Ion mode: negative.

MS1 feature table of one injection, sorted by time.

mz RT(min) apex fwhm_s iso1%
172.867 13.24 1.3e1 10 -
125.930 13.25 3.2e1 36 -
114.935 13.25 1.9e1 9 -
743.477 13.26 1.9e1 3 -
838.467 13.26 1.7e1 8 -
871.447 13.27 5.1e0 4 -
125.896 13.27 4.6e0 4 -
174.871 13.28 1.4e1 5 -
518.959 13.28 1.1e1 3 -
741.466 13.28 2.8e1 15 -
162.984 13.28 1.0e1 5 -
838.502 13.29 1.6e1 5 -
101.932 13.29 1.5e1 12 -
279.170 13.29 1.0e1 3 -
101.937 13.31 1.5e1 7 -
837.464 13.32 2.4e1 5 -
543.721 13.32 5.1e0 4 -
683.454 13.34 3.1e1 4 -
199.853 13.34 2.8e1 21 -
838.478 13.34 1.5e1 6 -
163.903 13.34 6.2e0 5 -
486.276 13.34 2.7e1 3 -
709.471 13.35 2.7e1 12 -
200.860 13.35 2.1e1 7 -
311.165 13.35 2.1e1 5 -
216.853 13.35 1.6e1 8 -
113.938 13.35 8.0e0 6 -
686.475 13.35 6.1e0 4 -
309.175 13.36 2.0e1 3 -
146.938 13.36 1.3e1 4 -
145.926 13.38 1.4e1 6 -
710.485 13.38 1.2e1 5 -
123.903 13.38 7.1e0 7 -
741.451 13.39 2.2e1 4 -
102.947 13.39 1.6e1 4 -
299.260 13.39 9.9e0 3 -
685.477 13.39 1.6e1 5 -
683.463 13.40 3.2e1 3 -
709.484 13.41 2.9e1 8 -
134.896 13.41 2.5e1 13 -
112.985 13.41 1.4e1 6 -
486.284 13.42 3.9e1 7 -
114.933 13.42 2.1e1 8 -
137.009 13.43 2.2e1 9 -
101.933 13.44 1.6e1 6 -
838.507 13.44 1.5e1 6 -
206.971 13.44 1.2e1 2 -
270.869 13.44 1.1e1 7 -
183.010 13.44 6.1e0 4 -
685.467 13.46 1.7e1 4 -
113.932 13.46 1.5e1 5 -
144.927 13.47 2.5e1 5 -
831.487 13.47 1.3e1 4 -
683.455 13.49 3.6e1 3 -
837.468 13.50 2.6e1 5 -
635.353 13.50 7.1e0 4 -
190.926 13.50 6.9e0 5 -
713.172 13.50 1.4e1 3 -
641.401 13.50 1.1e1 6 -
113.928 13.53 1.1e1 3 -
136.894 13.53 7.1e0 5 -
683.465 13.54 3.6e1 11 -
114.937 13.54 2.1e1 5 -
128.934 13.54 8.4e0 9 -
174.868 13.55 2.3e1 5 -
112.989 13.55 1.6e1 15 -
741.471 13.56 3.4e1 14 -
486.283 13.56 3.3e1 8 -
102.955 13.56 1.7e1 5 -
707.473 13.56 1.0e1 8 -
714.183 13.56 7.1e0 7 -
172.869 13.57 1.5e1 5 -
272.796 13.57 1.1e1 2 -
176.863 13.57 1.0e1 5 -
682.443 13.58 1.6e1 3 -
158.935 13.60 5.1e0 11 -
925.241 13.61 9.1e0 3 -
128.930 13.61 9.1e0 5 -
109.941 13.61 5.7e0 5 -
146.943 13.61 5.1e0 2 -
709.471 13.62 3.1e1 7 -
681.450 13.62 2.8e1 5 -
200.857 13.62 1.7e1 4 -
199.854 13.63 2.7e1 15 -
114.938 13.63 2.1e1 4 -
321.216 13.63 5.1e0 3 -
134.898 13.65 2.4e1 7 -
741.478 13.67 3.4e1 6 -
199.855 13.67 2.2e1 3 -
134.985 13.67 6.1e0 7 -
741.458 13.69 2.7e1 3 -
117.929 13.70 4.9e1 56 -
144.924 13.70 3.8e1 17 -
123.906 13.70 1.0e1 3 -
325.179 13.72 1.6e1 5 -
206.974 13.72 9.1e0 5 -
176.858 13.72 9.1e0 8 -
686.481 13.72 8.1e0 5 -
137.009 13.72 2.5e1 20 -
113.929 13.72 1.6e1 10 -
128.932 13.72 9.1e0 6 -
126.933 13.72 8.9e0 9 -
127.934 13.72 8.1e0 5 -
135.896 13.72 7.1e0 12 -
114.935 13.73 2.5e1 11 -
637.152 13.74 8.1e0 4 -
368.962 13.74 8.1e0 3 -
134.893 13.75 2.7e1 9 -
118.929 13.75 1.9e1 8 -
685.468 13.76 1.7e1 4 -
815.518 13.76 7.1e0 5 -
154.942 13.78 6.1e0 5 -
681.444 13.78 3.2e1 6 -
838.475 13.78 2.3e1 5 -
136.898 13.78 9.1e0 4 -
709.479 13.79 3.6e1 10 -
134.897 13.80 2.9e1 2 -
101.934 13.80 1.8e1 4 -
744.485 13.80 1.2e1 6 -
125.930 13.82 3.3e1 8 -
837.480 13.82 3.2e1 16 -
741.468 13.83 4.1e1 7 -
272.792 13.83 1.4e1 4 -
171.930 13.83 8.1e0 4 -
112.988 13.86 1.4e1 7 -
146.931 13.86 9.3e0 4 -
145.925 13.86 7.9e0 5 -
128.928 13.87 1.2e1 4 -
174.864 13.89 2.3e1 4 -
713.173 13.89 1.2e1 4 -
272.801 13.89 1.4e1 4 -
127.932 13.89 8.1e0 7 -
174.867 13.90 1.8e1 4 -
353.206 13.91 1.1e1 4 -
183.011 13.91 8.1e0 8 -
118.932 13.93 1.6e1 4 -
200.861 13.94 2.0e1 5 -
144.924 13.94 3.8e1 6 -
684.465 13.94 2.7e1 3 -
217.858 13.94 8.1e0 5 -
681.453 13.95 4.0e1 6 -
123.906 13.95 6.1e0 2 -
114.939 13.96 2.7e1 8 -
707.457 13.96 1.3e1 6 -
118.015 13.97 8.1e0 10 -
191.853 13.97 7.2e0 4 -
102.937 13.98 1.8e1 6 -
705.440 13.98 1.1e1 4 -
125.931 13.99 3.8e1 7 -
685.468 14.00 2.0e1 4 -
741.461 14.00 3.6e1 3 -
838.474 14.00 2.0e1 5 -
216.857 14.01 1.5e1 5 -
136.898 14.01 1.3e1 4 -
710.469 14.02 1.9e1 2 -
837.490 14.03 3.1e1 6 -
202.925 14.04 8.1e0 6 -
316.864 14.04 6.1e0 5 -
518.947 14.06 9.1e0 5 -
223.031 14.07 2.0e1 5 -
200.854 14.08 2.7e1 5 -
805.604 14.08 6.1e0 6 -
709.469 14.09 3.6e1 10 -
174.866 14.09 2.2e1 8 -
711.492 14.10 1.4e1 3 -
457.792 14.10 7.1e0 7 -
837.465 14.11 3.6e1 5 -
217.867 14.11 7.1e0 5 -
683.456 14.12 5.6e1 8 46
710.472 14.12 2.1e1 6 -
102.938 14.12 1.7e1 7 -
741.464 14.13 4.1e1 7 -
199.852 14.13 3.5e1 18 -
134.894 14.13 2.8e1 19 -
142.939 14.13 1.1e1 4 -
176.853 14.13 7.5e0 5 -
742.483 14.14 2.0e1 11 -
172.867 14.14 1.0e1 3 -
183.862 14.14 8.7e0 5 -
184.865 14.15 8.1e0 5 -
447.252 14.16 1.0e1 6 -
789.473 14.17 1.0e1 4 -
112.987 14.19 2.2e1 22 -
200.863 14.19 1.9e1 6 -
123.907 14.19 1.2e1 4 -
134.896 14.20 3.0e1 11 -
114.936 14.20 2.9e1 16 -
129.935 14.20 9.0e0 3 -
145.929 14.22 1.1e1 6 -
326.185 14.22 4.1e0 4 -
174.866 14.23 2.4e1 5 -
118.925 14.23 1.8e1 8 -
125.902 14.23 7.1e0 7 -
699.495 14.24 6.6e0 3 -
183.858 14.26 9.1e0 5 -
136.894 14.27 1.7e1 10 -
190.860 14.27 7.1e0 4 -
465.330 14.27 1.8e1 3 -
216.851 14.27 1.6e1 3 -
102.938 14.28 1.9e1 3 -
